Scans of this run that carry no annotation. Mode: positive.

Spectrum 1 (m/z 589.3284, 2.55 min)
<peaks>
589.329   100.0
571.368   3.5
530.223   5.1
529.222   5.6
526.277   4.3
459.306   16.8
448.294   3.1
395.080   7.8
371.241   0.9
307.243   8.6
306.248   17.8
305.265   1.3
305.244   6.0
305.223   3.4
261.122   1.6
201.041   2.8
195.039   0.7
59.064   15.1
</peaks>

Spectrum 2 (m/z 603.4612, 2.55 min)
<peaks>
603.463   68.8
339.220   10.8
321.210   100.0
</peaks>

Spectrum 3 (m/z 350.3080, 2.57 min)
<peaks>
350.305   100.0
333.285   26.8
333.200   4.1
332.944   2.7
315.276   5.3
308.986   5.3
227.927   2.3
195.036   5.2
191.178   5.2
151.095   13.3
135.115   0.9
100.112   0.7
89.061   4.9
</peaks>

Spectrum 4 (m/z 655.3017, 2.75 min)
<peaks>
638.305   100.0
637.303   6.6
582.244   40.6
581.241   11.2
526.182   10.8
525.179   4.6
394.089   2.3
393.087   2.7
337.023   2.6
</peaks>

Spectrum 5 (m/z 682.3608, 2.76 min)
<peaks>
682.362   100.0
659.286   5.3
637.304   17.2
581.241   11.4
525.173   2.0
516.910   2.3
516.399   3.4
515.902   1.2
352.258   1.8
351.764   2.4
351.265   2.2
350.758   4.4
349.319   1.2
334.295   1.4
332.290   1.4
315.288   2.5
314.273   1.9
295.185   1.3
</peaks>

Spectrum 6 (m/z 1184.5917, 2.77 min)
<peaks>
1184.601   39.1
1167.837   4.9
854.324   5.1
854.152   2.2
853.302   3.8
654.317   2.4
637.301   9.6
581.232   2.0
548.302   10.9
531.272   100.0
411.179   2.4
397.200   4.0
307.115   3.5
263.128   2.3
119.086   3.1
</peaks>

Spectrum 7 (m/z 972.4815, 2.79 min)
<peaks>
972.476   16.8
654.328   22.3
637.301   100.0
581.240   16.5
</peaks>

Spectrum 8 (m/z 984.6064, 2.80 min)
<peaks>
984.607   4.5
654.329   52.2
637.303   100.0
581.240   10.4
</peaks>

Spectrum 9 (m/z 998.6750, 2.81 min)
<peaks>
998.666   20.0
878.472   4.5
833.551   20.1
817.357   6.1
668.935   2.6
668.466   5.2
668.404   93.7
659.315   3.9
659.293   10.6
639.324   2.5
638.296   5.7
564.258   11.6
563.253   8.9
512.263   4.0
503.265   17.3
362.368   34.3
361.365   100.0
360.362   73.9
</peaks>

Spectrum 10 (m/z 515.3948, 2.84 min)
<peaks>
515.395   57.4
455.284   2.1
455.227   5.2
387.245   16.6
369.230   6.6
350.258   100.0
349.138   6.8
313.284   5.1
296.199   2.8
295.195   28.7
239.222   2.1
231.144   13.5
223.045   6.9
131.000   5.0
112.028   3.9
71.087   2.2
</peaks>

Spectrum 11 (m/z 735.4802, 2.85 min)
<peaks>
735.486   100.0
700.502   0.8
699.509   32.3
662.436   1.6
625.465   25.9
607.461   19.3
551.437   1.8
461.277   3.2
405.209   9.3
405.062   1.4
387.242   15.6
369.231   12.4
351.214   1.7
331.287   1.6
313.277   3.0
313.206   4.0
295.195   30.0
239.237   1.8
</peaks>

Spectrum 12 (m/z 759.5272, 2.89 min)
<peaks>
759.528   86.3
699.506   33.2
625.470   8.5
607.459   9.0
447.260   2.0
429.251   100.0
429.084   2.5
387.239   6.7
369.229   10.4
313.206   5.0
295.195   27.4
</peaks>

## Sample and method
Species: Mus musculus
This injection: time: 36 weeks of age; genotype: ob/+ heterozygote; method: QTOF positive mode; material: sciatic nerve; strain: BTBR; treatment: control diet
Study: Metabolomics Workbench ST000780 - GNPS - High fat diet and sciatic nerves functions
